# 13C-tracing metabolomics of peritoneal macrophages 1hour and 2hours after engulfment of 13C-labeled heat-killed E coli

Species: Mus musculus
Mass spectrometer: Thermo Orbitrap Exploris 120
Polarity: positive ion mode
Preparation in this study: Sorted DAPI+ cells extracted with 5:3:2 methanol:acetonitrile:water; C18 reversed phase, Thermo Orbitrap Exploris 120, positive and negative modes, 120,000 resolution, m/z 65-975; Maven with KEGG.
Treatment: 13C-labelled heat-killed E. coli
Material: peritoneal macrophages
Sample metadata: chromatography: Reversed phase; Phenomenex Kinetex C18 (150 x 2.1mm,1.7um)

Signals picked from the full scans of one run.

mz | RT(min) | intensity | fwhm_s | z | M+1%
241.155 | 0.66 | 5.7e5 | 1 | - | -
133.032 | 0.66 | 5.6e5 | 1 | - | -
661.203 | 0.66 | 5.5e5 | 1 | - | -
153.041 | 0.66 | 5.5e5 | 1 | - | -
269.113 | 0.66 | 5.1e5 | 1 | - | -
72.081 | 0.66 | 4.9e5 | 1 | - | -
239.103 | 0.66 | 4.7e5 | 1 | - | -
578.177 | 0.66 | 4.7e5 | 1 | - | -
924.679 | 0.66 | 4.6e5 | 1 | - | -
268.104 | 0.66 | 4.5e5 | 1 | - | -
310.140 | 0.66 | 4.5e5 | 1 | - | -
268.090 | 0.66 | 4.3e5 | 1 | - | -
194.118 | 0.66 | 4.1e5 | 1 | - | -
165.055 | 0.66 | 3.9e5 | 1 | - | -
924.478 | 0.66 | 3.7e5 | 1 | - | -
261.144 | 0.66 | 3.6e5 | 1 | - | -
770.399 | 0.66 | 3.3e5 | 1 | 1 | 43
229.155 | 0.66 | 3.3e5 | 1 | - | -
310.176 | 0.66 | 3.2e5 | 2 | - | -
306.159 | 0.66 | 3.1e5 | 1 | - | -
241.116 | 0.66 | 3.0e5 | 1 | - | -
521.335 | 0.66 | 3.0e5 | 1 | - | -
104.053 | 0.66 | 2.9e5 | 1 | - | -
268.127 | 0.66 | 2.7e5 | 1 | - | -
262.165 | 0.66 | 2.6e5 | 1 | - | -
661.346 | 0.66 | 2.5e5 | 1 | - | -
296.124 | 0.66 | 2.5e5 | 1 | - | -
660.486 | 0.66 | 2.3e5 | 1 | - | -
169.035 | 0.66 | 2.2e5 | 1 | - | -
123.103 | 0.66 | 2.2e5 | 1 | - | -
303.145 | 0.66 | 2.2e5 | 1 | - | -
207.080 | 0.66 | 2.1e5 | 1 | - | -
667.078 | 0.66 | 2.1e5 | 1 | - | -
213.123 | 0.66 | 1.9e5 | 1 | - | -
526.863 | 0.66 | 1.9e5 | 1 | - | -
350.218 | 0.66 | 1.8e5 | 1 | - | -
332.069 | 0.66 | 1.8e5 | 1 | - | -
283.129 | 0.66 | 1.7e5 | 1 | - | -
173.092 | 0.66 | 1.7e5 | 1 | - | -
211.105 | 0.66 | 1.7e5 | 1 | - | -
282.142 | 0.66 | 1.6e5 | 1 | - | -
272.172 | 0.66 | 1.5e5 | 1 | - | -
646.770 | 0.66 | 1.4e5 | 1 | - | -
136.076 | 0.66 | 1.2e5 | 1 | - | -
319.140 | 0.66 | 1.1e5 | 2 | - | -
244.129 | 0.66 | 1.1e5 | 1 | - | -
264.101 | 0.66 | 1.1e5 | 1 | - | -
201.087 | 0.66 | 8.8e4 | 4 | - | -
158.154 | 0.66 | 6.7e4 | 2 | - | -
261.058 | 0.66 | 8.2e5 | 2 | - | -
307.044 | 0.66 | 5.5e5 | 2 | - | -
208.982 | 0.66 | 2.3e5 | 5 | - | -
236.998 | 0.66 | 2.2e5 | 2 | - | -
924.277 | 0.66 | 1.7e5 | 1 | - | -
237.090 | 0.66 | 1.6e5 | 1 | - | -
351.577 | 0.66 | 1.3e5 | 1 | - | -
277.032 | 0.66 | 1.0e5 | 2 | - | -
368.995 | 0.66 | 9.2e4 | 5 | - | -
792.077 | 0.66 | 8.1e4 | 2 | - | -
451.013 | 0.66 | 6.7e4 | 4 | - | -
203.139 | 0.66 | 2.5e5 | 3 | - | -
283.263 | 0.67 | 1.3e5 | 61 | - | -
441.788 | 0.67 | 1.3e5 | 2 | - | -
271.075 | 0.67 | 1.2e5 | 2 | - | -
198.862 | 0.67 | 1.1e5 | 1 | - | -
280.092 | 0.67 | 8.7e4 | 2 | - | -
365.996 | 0.67 | 7.6e4 | 2 | - | -
405.947 | 0.67 | 7.6e4 | 1 | - | -
533.016 | 0.67 | 6.9e4 | 3 | - | -
297.968 | 0.67 | 5.7e4 | 1 | - | -
367.991 | 0.67 | 7.7e5 | 5 | - | -
487.950 | 0.67 | 1.6e5 | 4 | - | -
169.058 | 0.67 | 1.0e5 | 2 | - | -
383.965 | 0.67 | 8.1e4 | 4 | - | -
324.002 | 0.67 | 8.1e4 | 2 | - | -
696.939 | 0.67 | 7.3e4 | 1 | - | -
403.968 | 0.67 | 7.2e4 | 6 | - | -
406.132 | 0.67 | 7.0e4 | 1 | - | -
275.100 | 0.67 | 6.6e4 | 2 | - | -
305.001 | 0.67 | 6.5e4 | 1 | - | -
311.983 | 0.67 | 6.4e4 | 1 | - | -
370.999 | 0.67 | 6.1e4 | 2 | - | -
215.139 | 0.68 | 1.1e5 | 3 | - | -
234.108 | 0.68 | 6.7e4 | 2 | - | -
117.074 | 0.68 | 5.6e4 | 4 | - | -
339.038 | 0.68 | 5.3e4 | 1 | - | -
275.135 | 0.68 | 5.0e4 | 2 | - | -
258.110 | 0.68 | 8.5e5 | 2 | 1 | 8
253.118 | 0.68 | 3.2e5 | 4 | - | -
279.093 | 0.68 | 2.5e5 | 21 | - | -
465.968 | 0.68 | 2.3e5 | 4 | - | -
153.139 | 0.68 | 1.3e5 | 3 | - | -
749.112 | 0.68 | 5.8e4 | 2 | - | -
88.039 | 0.68 | 5.8e4 | 4 | - | -
400.157 | 0.68 | 4.9e4 | 2 | - | -
294.095 | 0.69 | 4.3e5 | 4 | - | -
140.011 | 0.69 | 1.2e5 | 4 | - | -
255.232 | 0.69 | 1.2e5 | 63 | - | -
150.128 | 0.69 | 9.9e4 | 3 | - | -
78.770 | 0.69 | 8.5e4 | 4 | - | -
100.989 | 0.69 | 7.9e4 | 3 | - | -
560.054 | 0.69 | 7.2e4 | 2 | - | -
116.034 | 0.69 | 6.6e4 | 3 | - | -
630.156 | 0.69 | 5.3e4 | 4 | - | -
185.077 | 0.69 | 5.2e4 | 2 | - | -
202.078 | 0.69 | 9.9e5 | 76 | - | -
316.077 | 0.69 | 2.4e5 | 4 | - | -
128.018 | 0.69 | 7.8e4 | 2 | - | -
116.995 | 0.69 | 6.4e4 | 3 | - | -
159.076 | 0.69 | 5.9e4 | 7 | - | -
160.060 | 0.70 | 5.8e5 | 2 | - | -
76.039 | 0.70 | 1.1e5 | 9 | - | -
83.060 | 0.70 | 7.6e4 | 5 | - | -
493.006 | 0.70 | 5.4e4 | 3 | - | -
213.185 | 0.70 | 4.9e4 | 5 | - | -
189.087 | 0.70 | 6.7e5 | 2 | - | -
308.097 | 0.70 | 1.3e5 | 2 | - | -
249.108 | 0.70 | 1.0e5 | 3 | - | -
74.096 | 0.70 | 7.4e4 | 10 | - | -
177.039 | 0.70 | 6.8e4 | 4 | - | -
227.201 | 0.70 | 6.5e4 | 6 | - | -
310.113 | 0.70 | 6.5e4 | 4 | - | -
113.060 | 0.70 | 5.4e4 | 5 | - | -
203.103 | 0.70 | 5.3e4 | 5 | - | -
242.087 | 0.70 | 5.0e4 | 5 | - | -
381.986 | 0.71 | 3.9e5 | 3 | - | -
102.034 | 0.71 | 2.2e5 | 2 | - | -
195.968 | 0.71 | 1.4e5 | 5 | - | -
170.096 | 0.71 | 1.1e5 | 63 | - | -
252.944 | 0.71 | 8.9e4 | 3 | - | -
350.015 | 0.71 | 8.2e4 | 5 | - | -
471.024 | 0.71 | 7.0e4 | 2 | - | -
199.169 | 0.71 | 6.7e4 | 2 | - | -
217.082 | 0.71 | 5.6e4 | 6 | - | -
263.088 | 0.71 | 5.0e4 | 4 | - | -
323.981 | 0.71 | 4.9e4 | 3 | - | -
560.079 | 0.71 | 3.9e5 | 5 | 1 | 24
296.105 | 0.71 | 1.9e5 | 6 | - | -
383.983 | 0.71 | 1.2e5 | 3 | - | -
177.958 | 0.71 | 9.7e4 | 6 | - | -
174.957 | 0.71 | 9.5e4 | 3 | - | -
758.059 | 0.71 | 5.5e4 | 3 | - | -
443.986 | 0.71 | 4.7e5 | 4 | 1 | 11
187.000 | 0.71 | 3.0e5 | 7 | - | -
100.076 | 0.71 | 2.5e5 | 21 | - | -
429.022 | 0.71 | 1.4e5 | 3 | - | -
660.083 | 0.71 | 1.1e5 | 9 | - | -
284.134 | 0.71 | 7.3e4 | 3 | - | -
415.033 | 0.71 | 6.6e4 | 3 | - | -
275.934 | 0.71 | 6.5e4 | 3 | - | -
309.089 | 0.71 | 6.2e4 | 5 | - | -
217.155 | 0.71 | 6.1e4 | 5 | - | -
161.064 | 0.71 | 5.9e4 | 2 | - | -
294.096 | 0.72 | 8.6e5 | 4 | - | -
73.275 | 0.72 | 3.2e5 | 6 | - | -
351.013 | 0.72 | 1.8e5 | 6 | - | -
315.090 | 0.72 | 1.5e5 | 8 | - | -
236.957 | 0.72 | 1.4e5 | 4 | - | -
236.096 | 0.72 | 1.3e5 | 5 | - | -
111.521 | 0.72 | 7.2e4 | 2 | - | -
119.001 | 0.72 | 5.8e4 | 7 | - | -
171.149 | 0.72 | 2.2e5 | 38 | 1 | 13
69.045 | 0.72 | 1.4e5 | 11 | - | -
600.182 | 0.72 | 1.2e5 | 4 | - | -
288.004 | 0.72 | 9.8e4 | 6 | - | -
88.076 | 0.72 | 8.2e4 | 2 | - | -
357.008 | 0.72 | 7.7e4 | 4 | - | -
101.060 | 0.72 | 5.3e4 | 5 | - | -
174.128 | 0.72 | 5.0e4 | 7 | - | -
247.092 | 0.73 | 4.6e5 | 6 | 1 | 14
428.037 | 0.73 | 1.2e5 | 11 | - | -
218.984 | 0.73 | 1.2e5 | 4 | - | -
152.076 | 0.73 | 6.4e4 | 2 | - | -
145.035 | 0.73 | 6.3e4 | 56 | - | -
114.055 | 0.73 | 6.0e4 | 12 | - | -
86.097 | 0.73 | 9.0e5 | 3 | - | -
187.071 | 0.73 | 1.7e5 | 6 | - | -
331.045 | 0.73 | 1.7e5 | 6 | - | -
175.012 | 0.73 | 1.7e5 | 8 | 2 | 15
167.013 | 0.73 | 1.3e5 | 58 | - | -
355.011 | 0.73 | 1.2e5 | 7 | - | -
176.010 | 0.73 | 8.9e4 | 4 | - | -
256.103 | 0.73 | 7.4e4 | 5 | - | -
310.096 | 0.73 | 6.7e4 | 3 | - | -
238.928 | 0.73 | 6.2e4 | 4 | - | -
307.113 | 0.73 | 6.0e4 | 4 | - | -
641.109 | 0.73 | 5.8e4 | 4 | - | -
446.995 | 0.73 | 5.0e4 | 4 | - | -
137.046 | 0.74 | 9.7e5 | 7 | - | -
172.977 | 0.74 | 7.7e5 | 2 | - | -
146.027 | 0.74 | 7.1e5 | 5 | - | -
403.233 | 0.74 | 5.3e5 | 61 | 1 | 25
349.018 | 0.74 | 4.3e5 | 6 | - | -
317.056 | 0.74 | 2.6e5 | 6 | - | -
302.019 | 0.74 | 1.7e5 | 11 | - | -
639.104 | 0.74 | 1.6e5 | 4 | - | -
158.037 | 0.74 | 1.5e5 | 4 | - | -
178.991 | 0.74 | 1.1e5 | 56 | - | -
736.077 | 0.74 | 8.8e4 | 5 | - | -
653.094 | 0.74 | 8.3e4 | 3 | - | -
448.290 | 0.74 | 7.3e4 | 4 | - | -
224.948 | 0.74 | 6.9e4 | 10 | - | -
608.089 | 0.74 | 6.6e4 | 9 | - | -
930.191 | 0.74 | 6.5e4 | 4 | - | -
488.999 | 0.74 | 6.0e4 | 9 | - | -
297.108 | 0.74 | 5.1e4 | 5 | - | -
661.086 | 0.74 | 4.8e4 | 5 | - | -
175.031 | 0.74 | 5.2e5 | 5 | 2 | 14
99.531 | 0.74 | 4.5e5 | 19 | - | -
166.026 | 0.74 | 3.7e5 | 5 | 2 | 14
344.014 | 0.74 | 2.8e5 | 11 | 1 | 14
98.014 | 0.74 | 2.3e5 | 28 | - | -
152.054 | 0.74 | 1.7e5 | 3 | - | -
104.053 | 0.74 | 1.7e5 | 4 | - | -
342.015 | 0.74 | 1.3e5 | 6 | - | -
108.518 | 0.74 | 1.1e5 | 2 | - | -
280.097 | 0.74 | 7.1e4 | 8 | - | -
251.070 | 0.74 | 6.2e4 | 5 | - | -
355.025 | 0.74 | 6.1e4 | 16 | - | -
203.007 | 0.74 | 5.5e4 | 5 | - | -
109.515 | 0.74 | 5.0e4 | 6 | - | -
81.521 | 0.75 | 6.0e5 | 2 | - | -
165.055 | 0.75 | 2.1e5 | 6 | - | -
246.108 | 0.75 | 1.6e5 | 5 | - | -
168.983 | 0.75 | 1.4e5 | 6 | - | -
293.118 | 0.75 | 1.1e5 | 5 | - | -
186.539 | 0.75 | 8.4e4 | 2 | - | -
691.012 | 0.75 | 7.1e4 | 9 | - | -
623.136 | 0.75 | 6.9e4 | 4 | - | -
369.352 | 0.75 | 6.3e4 | 6 | - | -
131.082 | 0.75 | 5.7e4 | 4 | - | -
139.988 | 0.75 | 5.3e4 | 9 | - | -
638.100 | 0.75 | 5.3e5 | 6 | - | -
133.032 | 0.75 | 3.8e5 | 4 | 1 | 7
151.062 | 0.75 | 2.0e5 | 3 | - | -
83.536 | 0.75 | 1.2e5 | 55 | - | -
186.993 | 0.75 | 9.6e4 | 8 | - | -
210.009 | 0.75 | 6.9e4 | 4 | - | -
191.001 | 0.75 | 6.4e4 | 5 | - | -
241.216 | 0.75 | 5.6e4 | 25 | - | -
269.161 | 0.75 | 1.5e5 | 3 | 1 | 18
161.597 | 0.75 | 9.2e4 | 2 | - | -
82.022 | 0.75 | 5.9e4 | 10 | - | -
182.081 | 0.76 | 1.1e6 | 9 | 1 | 10
102.034 | 0.76 | 6.4e5 | 3 | - | -
260.160 | 0.76 | 2.6e5 | 10 | - | -
343.212 | 0.76 | 1.5e5 | 60 | - | -
329.160 | 0.76 | 6.5e4 | 13 | - | -
676.047 | 0.76 | 5.5e4 | 4 | - | -
184.986 | 0.76 | 2.4e5 | 56 | - | -
186.981 | 0.76 | 1.2e5 | 54 | - | -
101.012 | 0.76 | 5.5e4 | 2 | - | -
130.008 | 0.77 | 6.6e4 | 53 | - | -
78.770 | 0.77 | 5.4e4 | 5 | - | -
82.537 | 0.77 | 8.1e5 | 30 | - | -
337.015 | 0.77 | 7.6e4 | 21 | - | -
170.488 | 0.77 | 5.6e4 | 2 | - | -
99.014 | 0.77 | 5.5e4 | 3 | - | -
109.522 | 0.77 | 5.3e4 | 3 | - | -
261.164 | 0.77 | 5.3e4 | 2 | - | -
98.512 | 0.78 | 1.1e6 | 3 | - | -
140.996 | 0.78 | 7.0e4 | 6 | - | -
155.975 | 0.78 | 5.8e4 | 7 | - | -
120.024 | 0.78 | 5.0e4 | 10 | - | -
81.521 | 0.78 | 7.7e5 | 3 | - | -
174.012 | 0.78 | 1.3e5 | 7 | - | -
100.014 | 0.78 | 9.2e4 | 55 | - | -
150.014 | 0.78 | 6.3e4 | 5 | - | -
165.983 | 0.78 | 5.2e4 | 15 | - | -
90.507 | 0.79 | 3.5e5 | 54 | - | -
141.114 | 0.79 | 2.8e5 | 8 | 1 | 8
118.086 | 0.79 | 4.7e5 | 2 | - | -
108.518 | 0.79 | 1.3e5 | 9 | - | -
88.023 | 0.79 | 1.1e5 | 16 | - | -
83.038 | 0.79 | 8.2e4 | 6 | - | -
113.017 | 0.79 | 7.5e4 | 28 | - | -
322.993 | 0.80 | 5.8e4 | 17 | - | -
100.510 | 0.80 | 6.4e5 | 7 | - | -
233.150 | 0.80 | 2.6e5 | 12 | - | -
405.009 | 0.80 | 4.9e4 | 11 | - | -
125.986 | 0.81 | 2.1e5 | 58 | - | -
190.988 | 0.81 | 1.7e5 | 12 | - | -
169.977 | 0.81 | 1.2e5 | 55 | - | -
161.970 | 0.81 | 5.0e4 | 19 | - | -
141.114 | 0.82 | 3.0e5 | 29 | - | -
170.982 | 0.82 | 8.3e4 | 12 | - | -
142.967 | 0.82 | 5.8e4 | 12 | - | -
143.959 | 0.82 | 5.0e4 | 16 | - | -
118.086 | 0.83 | 3.8e5 | 11 | - | -
214.004 | 0.83 | 8.8e4 | 12 | - | -
128.951 | 0.84 | 2.0e5 | 54 | - | -
99.014 | 0.84 | 8.8e4 | 4 | - | -
111.020 | 0.84 | 1.0e6 | 5 | - | -
110.522 | 0.84 | 5.0e4 | 4 | - | -
158.003 | 0.85 | 2.8e5 | 9 | - | -
186.956 | 0.85 | 1.8e5 | 5 | - | -
115.964 | 0.85 | 9.7e4 | 54 | - | -
117.960 | 0.85 | 5.0e4 | 55 | - | -
126.972 | 0.86 | 8.5e4 | 54 | - | -
371.020 | 0.86 | 7.6e4 | 28 | - | -
99.014 | 0.87 | 9.7e4 | 3 | - | -
288.203 | 0.87 | 8.7e4 | 7 | 1 | 16
80.050 | 0.87 | 6.4e4 | 29 | - | -
89.507 | 0.87 | 9.6e5 | 6 | - | -
189.123 | 0.87 | 2.9e5 | 3 | - | -
119.528 | 0.87 | 5.6e4 | 41 | - | -
477.104 | 0.87 | 5.6e4 | 8 | - | -
269.088 | 0.88 | 3.3e5 | 12 | 1 | 12
158.961 | 0.88 | 8.0e5 | 5 | - | -
143.040 | 0.88 | 6.5e4 | 52 | - | -
176.038 | 0.89 | 8.5e4 | 10 | - | -
87.100 | 0.89 | 5.0e4 | 8 | - | -
291.070 | 0.89 | 2.1e5 | 6 | 1 | 11
138.122 | 0.89 | 1.6e5 | 11 | - | -
237.090 | 0.89 | 6.8e4 | 9 | - | -
101.096 | 0.90 | 9.2e4 | 54 | - | -
90.008 | 0.90 | 5.0e4 | 4 | - | -
81.521 | 0.91 | 8.1e5 | 9 | - | -
239.103 | 0.91 | 1.5e5 | 8 | 1 | 15
132.105 | 0.91 | 6.1e4 | 8 | - | -
110.522 | 0.92 | 5.9e4 | 3 | - | -
90.008 | 0.93 | 5.8e4 | 4 | - | -
110.020 | 0.94 | 5.1e5 | 6 | - | -
132.099 | 0.95 | 6.0e4 | 8 | - | -
132.105 | 0.96 | 5.4e4 | 3 | - | -
278.117 | 0.96 | 6.5e4 | 10 | - | -
89.008 | 0.97 | 8.6e4 | 33 | - | -
81.521 | 0.97 | 8.5e5 | 2 | - | -
110.522 | 0.97 | 5.3e4 | 2 | - | -
203.139 | 0.98 | 4.1e5 | 8 | - | -
261.145 | 0.98 | 2.4e5 | 9 | 1 | 14
221.095 | 0.98 | 1.1e5 | 12 | - | -
167.999 | 0.98 | 5.8e4 | 54 | - | -
251.106 | 0.98 | 5.7e4 | 5 | - | -
189.123 | 0.99 | 5.9e5 | 9 | 1 | 8
156.991 | 0.99 | 6.9e4 | 54 | - | -
232.980 | 0.99 | 4.8e4 | 7 | - | -
215.139 | 0.99 | 7.0e4 | 9 | - | -
218.139 | 1.00 | 3.4e5 | 6 | - | -
91.505 | 1.00 | 1.0e5 | 58 | - | -
110.522 | 1.00 | 4.9e4 | 1 | - | -
111.020 | 1.00 | 1.0e6 | 8 | - | -
280.129 | 1.00 | 1.2e5 | 5 | 1 | 17
90.009 | 1.00 | 7.8e4 | 5 | - | -
303.145 | 1.00 | 5.5e4 | 5 | - | -
112.018 | 1.01 | 4.4e5 | 58 | - | -
111.550 | 1.01 | 5.4e4 | 52 | - | -
269.113 | 1.02 | 2.0e5 | 5 | - | -
102.034 | 1.02 | 6.0e5 | 18 | - | -
81.521 | 1.03 | 9.4e5 | 4 | - | -
425.215 | 1.03 | 8.6e4 | 53 | - | -
102.536 | 1.03 | 5.5e4 | 46 | - | -
110.020 | 1.06 | 7.8e5 | 9 | - | -
94.045 | 1.06 | 2.9e5 | 58 | - | -
310.140 | 1.06 | 8.4e4 | 9 | - | -
111.020 | 1.07 | 9.8e5 | 3 | - | -
254.122 | 1.07 | 8.1e4 | 8 | - | -
81.521 | 1.07 | 9.4e5 | 3 | - | -
111.522 | 1.08 | 1.1e5 | 51 | - | -
111.519 | 1.08 | 4.9e4 | 36 | - | -
253.118 | 1.08 | 6.8e5 | 9 | - | -
90.009 | 1.08 | 7.8e4 | 7 | - | -
160.076 | 1.09 | 8.5e4 | 9 | - | -
110.020 | 1.10 | 7.6e5 | 2 | - | -
184.485 | 1.10 | 6.4e4 | 57 | - | -
322.187 | 1.10 | 5.7e4 | 8 | - | -
101.509 | 1.10 | 8.0e4 | 54 | - | -
110.522 | 1.11 | 7.1e4 | 8 | - | -
283.129 | 1.11 | 5.7e4 | 8 | - | -
111.020 | 1.12 | 9.3e5 | 2 | - | -
294.145 | 1.13 | 1.1e5 | 10 | - | -
155.003 | 1.13 | 5.1e4 | 45 | - | -
81.521 | 1.14 | 9.1e5 | 3 | - | -
111.020 | 1.15 | 9.4e5 | 9 | - | -
91.028 | 1.16 | 1.4e5 | 57 | - | -
110.020 | 1.16 | 7.7e5 | 4 | - | -
217.155 | 1.16 | 1.8e5 | 11 | 1 | 11
223.988 | 1.18 | 3.9e5 | 28 | - | -
176.013 | 1.18 | 7.8e4 | 38 | - | -
131.974 | 1.19 | 1.3e5 | 48 | - | -
73.532 | 1.19 | 1.5e5 | 49 | - | -
267.134 | 1.20 | 1.1e5 | 12 | 1 | 15
171.993 | 1.20 | 2.9e5 | 45 | - | -
154.990 | 1.20 | 2.4e5 | 49 | - | -
146.961 | 1.22 | 5.3e4 | 53 | - | -
367.150 | 1.22 | 7.9e4 | 14 | 1 | 21
154.967 | 1.23 | 8.9e4 | 55 | - | -
82.537 | 1.24 | 7.2e5 | 28 | - | -
99.014 | 1.24 | 1.9e5 | 46 | - | -
90.009 | 1.24 | 9.6e4 | 8 | - | -
114.074 | 1.24 | 8.7e4 | 51 | - | -
143.997 | 1.25 | 8.1e4 | 58 | - | -
148.977 | 1.28 | 2.0e5 | 43 | - | -
158.003 | 1.28 | 3.0e5 | 48 | - | -
77.999 | 1.28 | 1.0e5 | 43 | - | -
68.994 | 1.30 | 5.7e4 | 36 | - | -
79.018 | 1.31 | 5.0e5 | 54 | - | -
175.116 | 1.31 | 5.0e4 | 16 | - | -
81.521 | 1.32 | 9.3e5 | 5 | - | -
167.090 | 1.33 | 2.9e5 | 17 | - | -
